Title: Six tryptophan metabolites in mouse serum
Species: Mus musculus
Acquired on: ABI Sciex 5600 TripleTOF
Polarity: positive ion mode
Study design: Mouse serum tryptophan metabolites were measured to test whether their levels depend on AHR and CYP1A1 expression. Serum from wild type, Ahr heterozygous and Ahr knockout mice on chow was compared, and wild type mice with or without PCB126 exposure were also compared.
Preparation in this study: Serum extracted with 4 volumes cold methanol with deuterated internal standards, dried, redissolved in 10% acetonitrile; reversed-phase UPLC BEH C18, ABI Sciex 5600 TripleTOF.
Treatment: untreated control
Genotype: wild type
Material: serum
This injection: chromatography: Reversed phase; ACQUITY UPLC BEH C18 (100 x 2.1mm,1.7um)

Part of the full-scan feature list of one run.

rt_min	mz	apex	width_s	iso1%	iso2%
7.56	157.0845	5.7e2	14	-	-
7.56	327.1429	2.2e2	21	-	-
7.56	137.0961	2.1e2	48	-	-
7.56	928.0478	1.9e2	29	-	-
7.56	205.0848	1.7e2	38	-	-
7.60	311.1485	1.7e3	17	-	-
7.60	271.1539	1.2e3	14	-	-
7.60	315.1789	8.5e2	164	-	-
7.60	189.0887	6.0e2	10	-	-
7.60	255.1595	4.8e2	12	-	-
7.60	155.1068	4.5e2	12	-	-
7.60	109.1010	3.0e2	12	-	-
7.60	167.1067	3.0e2	19	-	-
7.68	277.1036	1.2e3	14	-	-
7.68	269.1371	1.1e3	10	-	-
7.68	402.2245	1.1e3	7	39	-
7.68	237.1107	1.0e3	7	-	-
7.68	197.1175	6.5e2	12	-	-
7.68	101.0592	3.5e2	14	-	-
7.68	217.1056	3.0e2	221	-	-
7.68	360.2120	1.9e2	43	-	-
7.68	547.9207	1.7e2	26	-	-
7.68	358.1975	1.6e2	19	-	-
7.68	369.1961	1.3e2	19	-	-
7.72	211.1338	9.6e2	7	-	-
7.72	816.4866	6.1e2	12	62	-
7.72	761.4624	4.4e2	24	-	-
7.72	126.9636	3.7e2	40	-	-
7.72	272.1546	3.4e2	14	-	-
7.72	208.9444	2.9e2	71	-	-
7.72	880.5239	2.9e2	24	-	-
7.72	193.1219	2.7e2	12	-	-
7.72	387.2023	2.4e2	93	-	-
7.72	305.1587	2.1e2	29	-	-
7.72	271.1189	2.1e2	29	-	-
7.72	393.2975	2.0e2	83	-	-
7.72	733.1009	1.9e2	12	-	-
7.76	293.1390	6.2e2	14	-	-
7.80	139.1111	4.0e2	17	-	-
7.80	769.4489	1.5e2	21	-	-
7.84	806.8103	2.2e2	14	-	-
7.88	112.9556	1.1e3	124	-	-
7.88	141.9585	8.5e2	124	-	-
7.88	281.1386	3.3e2	26	-	-
7.88	131.9294	3.0e2	107	-	-
7.88	843.5015	2.5e2	17	-	-
7.88	483.3511	2.1e2	26	-	-
7.88	473.1102	2.0e2	38	-	-
7.88	235.1329	1.6e2	21	-	-
7.88	374.2215	1.4e2	26	-	-
7.88	369.3565	1.3e2	17	-	-
7.92	195.0999	1.2e3	10	-	-
7.92	451.1240	1.2e3	10	-	-
7.92	525.3629	5.7e2	12	-	-
7.92	429.2499	5.6e2	10	-	-
7.92	223.1337	5.3e2	10	-	-
7.92	245.1150	4.5e2	12	-	-
7.92	293.1973	4.0e2	38	-	-
7.92	825.5106	3.2e2	7	-	-
7.92	173.0791	2.9e2	31	-	-
7.92	184.0609	2.7e2	31	-	-
7.92	454.3038	2.7e2	21	-	-
7.92	511.3474	2.5e2	24	-	-
7.92	700.4100	2.5e2	12	-	-
7.92	128.9695	2.4e2	31	-	-
7.92	109.1009	2.3e2	14	-	-
7.92	503.3162	1.7e2	26	-	-
7.92	368.2704	1.6e2	24	-	-
7.92	221.1160	1.5e2	74	-	-
7.92	341.0966	1.5e2	12	-	-
7.92	137.0966	1.2e2	17	-	-
7.96	98.9610	2.4e2	190	-	-
7.96	351.0179	2.2e2	12	-	-
7.96	755.7280	1.1e2	12	-	-
8.00	982.4913	1.6e3	10	-	-
8.00	163.0755	1.3e3	12	-	-
8.00	872.5201	3.6e2	29	-	-
8.00	338.2204	1.4e2	12	-	-
8.00	195.9137	1.4e2	17	-	-
8.00	234.0987	1.1e2	17	-	-
8.04	255.0653	1.7e3	10	-	-
8.04	188.1288	6.1e2	19	-	-
8.04	311.1478	4.7e2	17	-	-
8.08	361.2227	2.5e2	21	-	-
8.08	479.2843	2.4e2	19	-	-
8.12	475.2917	9.7e2	10	-	-
8.12	161.0963	8.1e2	14	-	-
8.12	329.1590	4.5e2	64	-	-
8.12	922.5519	4.0e2	17	-	-
8.12	351.2382	3.9e2	33	-	-
8.12	821.3695	3.6e2	55	-	-
8.12	182.9623	3.5e2	50	-	-
8.12	927.5424	3.2e2	21	-	-
8.12	922.8863	3.2e2	17	-	-
8.12	885.5270	3.1e2	19	-	-
8.12	445.2385	2.2e2	31	-	-
8.12	115.9632	2.0e2	97	-	-
8.12	207.1000	1.5e2	26	-	-
8.16	186.2224	1.4e3	7	-	-
8.20	385.1482	3.6e2	10	-	-
